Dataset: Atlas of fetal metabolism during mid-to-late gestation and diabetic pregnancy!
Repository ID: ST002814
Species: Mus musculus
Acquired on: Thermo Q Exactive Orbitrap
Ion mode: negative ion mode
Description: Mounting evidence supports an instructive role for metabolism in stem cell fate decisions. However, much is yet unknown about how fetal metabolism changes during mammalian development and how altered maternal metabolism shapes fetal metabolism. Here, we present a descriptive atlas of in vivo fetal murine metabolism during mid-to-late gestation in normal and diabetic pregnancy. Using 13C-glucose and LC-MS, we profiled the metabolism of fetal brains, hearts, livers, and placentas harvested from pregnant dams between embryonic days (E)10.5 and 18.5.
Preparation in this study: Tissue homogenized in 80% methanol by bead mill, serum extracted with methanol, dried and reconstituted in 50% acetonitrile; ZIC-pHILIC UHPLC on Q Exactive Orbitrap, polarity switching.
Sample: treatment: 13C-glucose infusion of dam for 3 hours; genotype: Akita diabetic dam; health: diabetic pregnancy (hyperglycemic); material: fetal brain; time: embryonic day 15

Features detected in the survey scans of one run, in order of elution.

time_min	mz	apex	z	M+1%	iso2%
6.88	177.038	9.5e4	-	-	-
6.88	398.096	8.3e4	-	-	-
6.88	118.053	8.3e4	-	-	-
6.88	413.108	7.8e4	-	-	-
6.88	341.070	7.4e4	-	-	-
6.88	405.086	7.4e4	-	-	-
6.88	376.999	7.2e4	-	-	-
6.88	449.111	6.2e4	-	-	-
6.88	386.091	5.7e4	-	-	-
6.88	309.092	5.4e4	-	-	-
6.88	178.070	3.9e4	-	-	-
6.88	302.071	3.7e4	-	-	-
6.88	381.069	3.5e4	-	-	-
6.88	388.122	3.1e4	-	-	-
6.88	208.044	2.3e4	-	-	-
6.93	443.118	2.0e5	-	-	-
6.93	221.051	1.7e5	-	-	-
6.93	282.049	1.5e5	-	-	-
6.93	521.029	1.4e5	-	-	-
6.93	195.056	1.3e5	-	-	-
6.93	195.022	1.2e5	-	-	-
6.93	133.050	1.2e5	-	-	-
6.93	195.016	9.2e4	-	-	-
6.93	297.970	8.9e4	-	-	-
6.93	272.998	7.3e4	-	-	-
6.93	223.048	7.3e4	-	-	-
6.93	433.110	7.1e4	-	-	-
6.93	144.064	7.1e4	-	-	-
6.93	270.127	6.6e4	-	-	-
6.93	369.065	5.4e4	-	-	-
6.93	368.122	5.0e4	-	-	-
6.93	195.086	4.9e4	-	-	-
6.93	304.132	4.8e4	-	-	-
6.93	395.061	4.7e4	-	-	-
6.93	195.067	4.5e4	-	-	-
6.93	221.065	4.5e4	-	-	-
6.93	134.044	3.9e4	-	-	-
6.98	389.120	1.8e5	-	-	-
6.98	149.043	1.5e5	-	-	-
6.98	375.112	1.3e5	-	-	-
6.98	314.016	1.1e5	-	-	-
6.98	231.097	1.1e5	-	-	-
6.98	282.063	1.0e5	-	-	-
6.98	382.101	9.9e4	-	-	-
6.98	370.122	3.6e4	-	-	-
7.03	320.063	1.8e5	-	-	-
7.03	168.041	1.1e5	-	-	-
7.03	407.077	6.2e4	-	-	-
7.03	426.127	5.5e4	-	-	-
7.03	329.122	4.7e4	-	-	-
7.03	229.081	3.2e4	-	-	-
7.08	999.102	1.6e5	-	-	-
7.08	106.979	9.7e4	-	-	-
7.08	270.027	6.7e4	-	-	-
7.13	248.980	2.0e5	-	-	-
7.13	427.123	1.8e5	1	27	-
7.13	756.149	1.8e5	-	-	-
7.13	294.027	1.1e5	-	-	-
7.13	299.099	1.0e5	-	-	-
7.13	436.156	9.6e4	-	-	-
7.13	207.988	9.5e4	-	-	-
7.13	881.161	8.2e4	-	-	-
7.13	149.985	7.6e4	-	-	-
7.13	254.032	6.9e4	-	-	-
7.13	222.060	5.6e4	-	-	-
7.13	171.028	4.3e4	-	-	-
7.18	226.046	1.6e5	-	-	-
7.18	880.144	1.6e5	-	-	-
7.18	147.065	1.6e5	-	-	-
7.18	88.046	1.2e5	-	-	-
7.18	167.995	1.2e5	-	-	-
7.18	366.106	1.2e5	-	-	-
7.18	242.078	1.2e5	-	-	-
7.18	103.997	1.1e5	-	-	-
7.18	373.122	1.1e5	-	-	-
7.18	128.005	1.1e5	-	-	-
7.18	93.971	9.8e4	-	-	-
7.18	152.994	9.4e4	-	-	-
7.18	78.957	8.9e4	-	-	-
7.18	182.934	8.0e4	-	-	-
7.18	376.029	7.9e4	-	-	-
7.18	242.050	7.3e4	-	-	-
7.18	309.085	4.7e4	-	-	-
7.23	315.048	2.1e5	-	-	-
7.23	637.191	1.4e5	-	-	-
7.23	334.042	1.3e5	-	-	-
7.23	81.951	1.1e5	-	-	-
7.23	423.092	9.3e4	-	-	-
7.23	309.119	8.5e4	-	-	-
7.23	395.077	7.0e4	-	-	-
7.23	253.011	6.7e4	-	-	-
7.23	302.099	6.6e4	-	-	-
7.28	88.029	1.9e5	-	-	-
7.28	299.030	1.9e5	-	-	-
7.28	761.184	1.5e5	-	-	-
7.28	632.112	1.3e5	-	-	-
7.28	886.197	9.1e4	-	-	-
7.28	912.123	8.6e4	-	-	-
7.28	79.954	6.7e4	-	-	-
7.28	202.070	6.0e4	-	-	-
